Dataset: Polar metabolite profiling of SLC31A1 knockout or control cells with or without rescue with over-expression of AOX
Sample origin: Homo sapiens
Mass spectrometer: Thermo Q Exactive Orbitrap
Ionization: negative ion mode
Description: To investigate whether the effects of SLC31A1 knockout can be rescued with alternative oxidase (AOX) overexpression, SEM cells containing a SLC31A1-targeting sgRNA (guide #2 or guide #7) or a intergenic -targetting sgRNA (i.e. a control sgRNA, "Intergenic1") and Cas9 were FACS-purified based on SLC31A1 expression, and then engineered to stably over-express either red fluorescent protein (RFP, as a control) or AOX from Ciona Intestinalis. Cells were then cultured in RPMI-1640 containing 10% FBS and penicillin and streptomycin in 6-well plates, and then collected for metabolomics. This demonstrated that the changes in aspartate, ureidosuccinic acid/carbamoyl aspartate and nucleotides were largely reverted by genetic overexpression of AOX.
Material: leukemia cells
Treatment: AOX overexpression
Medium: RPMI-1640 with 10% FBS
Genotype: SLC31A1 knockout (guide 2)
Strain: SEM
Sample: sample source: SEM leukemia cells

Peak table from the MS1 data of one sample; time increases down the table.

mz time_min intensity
520.990 9.85 9.5e4
102.056 9.85 9.2e4
103.040 9.85 8.7e4
502.980 9.85 8.6e4
143.035 9.85 8.0e4
397.100 9.85 7.6e4
504.007 9.85 7.1e4
601.073 9.85 7.1e4
533.066 9.87 8.0e4
346.057 9.87 1.0e6
323.029 9.87 6.5e5
302.534 9.87 6.2e5
130.999 9.87 5.0e5
191.011 9.87 3.2e5
152.981 9.87 3.2e5
331.031 9.87 1.4e5
313.045 9.87 1.3e5
854.062 9.87 1.3e5
345.083 9.87 8.3e4
607.078 9.90 7.0e5
453.089 9.90 5.9e5
134.047 9.90 5.4e5
147.035 9.90 3.6e5
177.041 9.90 3.5e5
447.991 9.90 3.5e5
290.968 9.90 2.8e5
217.016 9.90 2.8e5
380.052 9.90 1.5e5
541.085 9.90 1.5e5
481.039 9.90 1.4e5
84.009 9.90 1.2e5
147.077 9.90 1.2e5
281.028 9.90 1.1e5
129.059 9.90 1.1e5
363.069 9.90 1.1e5
140.983 9.90 1.0e5
426.070 9.90 1.0e5
94.030 9.90 1.0e5
397.044 9.90 9.8e4
439.111 9.90 9.4e4
231.015 9.90 8.9e4
343.030 9.90 8.4e4
315.036 9.90 7.8e4
294.994 9.90 7.2e4
318.095 9.92 1.5e5
454.572 9.92 7.2e4
294.050 9.92 2.3e5
100.012 9.92 2.1e5
197.996 9.92 1.7e5
118.023 9.92 1.1e5
230.067 9.92 9.4e4
449.105 9.92 8.7e4
100.988 9.92 7.3e4
258.039 9.92 6.7e4
559.098 9.95 2.0e5
102.028 9.95 1.5e5
112.004 9.95 1.4e5
207.051 9.95 1.3e5
512.089 9.95 1.1e5
321.066 9.95 1.1e5
465.090 9.95 1.0e5
449.075 9.95 8.2e4
129.092 9.95 8.0e4
287.041 9.95 7.6e4
135.945 9.95 7.0e4
138.986 9.95 6.7e4
231.051 9.97 1.6e6
361.018 9.97 2.7e5
147.024 9.97 2.3e5
168.991 9.97 1.5e5
139.004 9.97 1.3e5
383.064 9.97 9.1e4
453.994 9.97 8.9e4
422.988 9.97 8.1e4
406.032 9.99 7.6e5
297.083 9.99 8.6e4
424.043 10.00 9.6e5
399.042 10.00 8.0e5
320.063 10.00 6.3e5
417.053 10.00 6.0e5
440.999 10.00 2.4e5
233.011 10.00 1.2e5
128.007 10.00 1.0e5
253.050 10.00 9.1e4
582.110 10.00 8.7e4
204.999 10.00 7.4e4
560.102 10.00 6.9e4
377.034 10.01 8.3e4
531.050 10.01 7.3e4
201.004 10.02 9.6e5
634.047 10.02 4.6e5
110.025 10.02 3.2e5
118.999 10.02 2.9e5
98.025 10.02 2.8e5
479.085 10.02 2.4e5
613.144 10.02 2.1e5
421.025 10.02 1.9e5
755.081 10.02 1.6e5
175.033 10.02 1.3e5
146.025 10.02 1.3e5
656.027 10.02 1.3e5
151.051 10.02 1.2e5
152.035 10.02 1.0e5
343.078 10.02 9.1e4
521.058 10.02 8.8e4
162.969 10.02 7.7e4
112.999 10.04 1.5e5
150.002 10.04 1.1e5
549.094 10.04 1.1e5
185.987 10.04 8.8e4
163.081 10.04 7.9e4
223.026 10.04 6.9e4
437.019 10.07 7.6e5
228.997 10.07 5.4e5
342.077 10.07 4.4e5
598.104 10.07 2.0e5
189.021 10.07 1.5e5
557.082 10.07 1.3e5
142.051 10.07 8.2e4
528.084 10.07 7.7e4
75.026 10.07 7.4e4
864.052 10.07 7.1e4
280.983 10.07 6.9e4
439.034 10.07 6.8e4
456.993 10.09 1.2e5
400.046 10.09 9.9e4
127.004 10.10 1.3e6
438.983 10.10 2.4e5
247.031 10.10 1.4e5
459.002 10.10 1.1e5
242.031 10.10 1.0e5
241.036 10.10 8.6e4
437.006 10.10 7.3e4
291.072 10.10 6.9e4
335.075 10.12 3.2e5
438.023 10.12 1.2e5
246.062 10.12 1.1e5
165.067 10.12 1.0e5
310.989 10.12 9.7e4
107.999 10.12 9.3e4
135.945 10.12 8.0e4
263.089 10.14 3.5e5
555.064 10.15 1.0e5
458.040 10.15 9.6e4
134.025 10.15 9.1e4
367.070 10.15 7.6e4
109.029 10.15 6.9e4
335.026 10.15 6.7e4
593.101 10.16 1.3e5
347.041 10.17 3.4e5
291.036 10.17 2.1e5
251.041 10.17 2.0e5
455.086 10.17 1.8e5
399.057 10.17 1.5e5
452.993 10.17 1.2e5
380.036 10.17 9.4e4
325.079 10.17 8.1e4
123.056 10.17 7.9e4
118.051 10.17 7.9e4
198.060 10.17 7.8e4
231.028 10.17 7.5e4
156.996 10.17 7.2e4
571.078 10.17 7.2e4
302.052 10.20 3.6e5
232.046 10.20 1.0e5
366.069 10.20 9.5e4
189.041 10.20 8.3e4
294.083 10.22 1.2e5
262.057 10.22 1.5e5
189.021 10.22 7.8e4
205.035 10.25 1.1e5
129.092 10.25 9.9e4
287.041 10.25 9.2e4
128.035 10.27 1.5e6
103.004 10.27 9.7e5
377.016 10.27 9.3e5
337.042 10.27 6.8e5
407.084 10.27 6.3e5
362.006 10.27 4.7e5
431.084 10.27 3.8e5
369.032 10.27 2.5e5
385.026 10.27 2.5e5
125.995 10.27 1.2e5
411.079 10.27 1.0e5
426.983 10.27 9.9e4
174.013 10.27 9.5e4
208.986 10.27 8.3e4
395.028 10.29 1.1e6
387.042 10.29 1.5e5
78.959 10.30 3.5e5
394.032 10.30 3.1e5
407.008 10.30 2.6e5
172.025 10.30 2.0e5
86.025 10.30 2.0e5
349.041 10.30 1.1e5
229.012 10.30 9.7e4
143.035 10.30 9.5e4
185.112 10.30 8.8e4
198.004 10.30 8.4e4
84.009 10.30 8.1e4
376.998 10.30 8.0e4
130.999 10.30 7.7e4
355.016 10.32 1.2e5
127.004 10.32 1.3e6
187.025 10.32 1.9e5
105.023 10.32 1.3e5
187.098 10.32 8.5e4
365.017 10.32 7.2e4
174.041 10.32 7.0e4
463.074 10.34 1.6e5
459.079 10.35 1.8e5
389.074 10.35 1.7e5
527.069 10.35 1.1e5
231.015 10.35 8.6e4
329.052 10.35 8.3e4
261.949 10.37 6.8e5
319.012 10.37 5.9e5
78.959 10.37 4.9e5
333.060 10.37 4.0e5
322.045 10.37 3.1e5
376.021 10.37 2.0e5
309.047 10.37 2.0e5
350.037 10.37 1.6e5
135.986 10.37 1.4e5
408.087 10.37 1.4e5
271.046 10.37 1.0e5
168.013 10.37 8.0e4
284.041 10.37 7.9e4
153.946 10.37 7.7e4
296.071 10.37 6.9e4
318.016 10.39 1.2e5
275.022 10.39 7.5e4
153.990 10.40 1.4e5
365.037 10.40 9.5e4
176.936 10.40 7.9e4
437.075 10.40 7.8e4
140.035 10.40 7.5e4
242.055 10.40 7.1e4
273.073 10.42 4.9e5
259.023 10.42 3.3e5
421.063 10.42 1.2e5
461.058 10.42 7.6e5
348.026 10.42 2.9e5
361.022 10.42 2.4e5
243.062 10.42 2.3e5
259.046 10.42 2.3e5
197.977 10.42 1.9e5
257.031 10.42 1.9e5
235.046 10.42 1.6e5
507.044 10.42 1.4e5
333.028 10.42 1.3e5
356.063 10.42 1.1e5
279.073 10.42 1.1e5
229.036 10.42 9.8e4
509.060 10.42 9.5e4
120.999 10.42 9.0e4
521.059 10.42 8.8e4
382.551 10.42 7.2e4
465.090 10.44 1.2e5
303.036 10.45 7.2e5
295.068 10.45 6.2e5
345.058 10.45 4.1e5
322.051 10.45 2.3e5
481.065 10.45 1.3e5
324.066 10.45 1.3e5
365.054 10.45 9.9e4
197.913 10.45 8.7e4
194.947 10.45 7.7e4
99.020 10.45 7.4e4
291.018 10.45 6.8e4
368.056 10.45 6.7e4
136.033 10.47 5.6e5
425.094 10.47 3.3e5
222.062 10.47 1.9e5
172.958 10.47 1.4e5
221.030 10.47 1.2e5
195.030 10.47 9.9e4
221.061 10.47 8.7e4
522.976 10.47 7.6e4
149.046 10.47 7.0e4
426.937 10.47 6.8e4
349.023 10.49 9.7e5
347.003 10.49 1.0e5
168.991 10.50 1.0e6
323.063 10.50 1.0e6
88.988 10.50 8.9e5
380.065 10.50 8.7e5
161.046 10.50 8.4e5
275.041 10.50 8.3e5
537.054 10.50 3.8e5
263.041 10.50 3.2e5
467.085 10.50 2.7e5
379.069 10.50 2.3e5
521.115 10.50 2.3e5
197.996 10.50 1.9e5
239.078 10.50 1.7e5
213.041 10.50 1.4e5
200.986 10.50 1.2e5
215.033 10.50 1.1e5
277.037 10.50 1.0e5
357.047 10.50 9.6e4
199.025 10.50 9.2e4
466.091 10.50 9.2e4
395.064 10.50 7.8e4
536.058 10.50 7.7e4
578.107 10.50 7.6e4
361.078 10.50 7.0e4
539.070 10.52 1.2e5
326.975 10.52 1.2e5
553.079 10.52 7.2e4
392.016 10.53 1.3e6
579.103 10.53 2.5e5
511.075 10.53 1.3e5
453.034 10.53 1.3e5
154.996 10.53 1.3e5
161.036 10.53 1.2e5
493.063 10.53 1.2e5
134.025 10.53 8.1e4
237.025 10.53 7.7e4
157.015 10.53 7.3e4
272.041 10.53 6.8e4
424.082 10.53 6.8e4
129.056 10.55 1.7e5
153.990 10.55 1.7e5
286.920 10.55 1.5e5
387.057 10.55 1.5e5
531.084 10.55 1.2e5
185.082 10.55 1.2e5
276.044 10.55 8.3e4
346.948 10.55 7.5e4
419.085 10.55 7.2e4
135.945 10.55 7.2e4
135.024 10.58 9.2e5
135.071 10.58 3.9e5
279.036 10.58 2.6e5
153.031 10.58 1.9e5
149.009 10.58 1.8e5
157.087 10.58 1.5e5
87.045 10.58 1.0e5
599.111 10.58 9.5e4
398.995 10.58 7.3e4
248.049 10.58 7.3e4
422.947 10.60 8.0e4
135.025 10.60 1.5e6
88.988 10.60 1.2e6
257.982 10.60 9.7e5
261.025 10.60 8.6e5
134.988 10.60 7.5e5
351.038 10.60 7.0e5
135.037 10.60 6.5e5
307.048 10.60 4.5e5
423.000 10.60 4.2e5
135.022 10.60 3.8e5
452.993 10.60 2.2e5
459.001 10.60 2.1e5
602.988 10.60 1.3e5
259.985 10.60 1.3e5
138.986 10.60 1.3e5
168.984 10.60 1.2e5
422.793 10.60 1.2e5
182.997 10.60 1.1e5
105.757 10.60 1.1e5
307.068 10.60 9.1e4
84.009 10.60 9.1e4
123.056 10.60 9.0e4
565.106 10.60 8.1e4
274.029 10.60 6.7e4
247.046 10.62 5.7e5
438.982 10.62 2.5e5
87.009 10.63 1.1e6
456.993 10.63 1.0e6
416.041 10.63 4.0e5
72.993 10.63 3.2e5
422.993 10.63 2.9e5
195.051 10.63 2.2e5
332.063 10.63 2.1e5
118.030 10.63 1.2e5
86.001 10.63 1.2e5
647.007 10.63 1.1e5
241.036 10.63 1.1e5
159.030 10.63 1.0e5
468.089 10.63 9.9e4
536.960 10.63 9.8e4
338.074 10.63 9.1e4
124.994 10.63 8.4e4
461.093 10.63 6.7e4
117.019 10.65 1.5e6
217.036 10.65 1.3e6
273.025 10.65 4.4e5
157.012 10.65 3.9e5
438.023 10.65 2.4e5
135.019 10.65 1.7e5
437.006 10.65 1.5e5
154.996 10.65 1.4e5
262.029 10.65 8.7e4
185.118 10.65 6.7e4
423.071 10.67 2.0e5
262.057 10.67 1.2e5
228.997 10.68 5.0e5
71.014 10.68 3.7e5
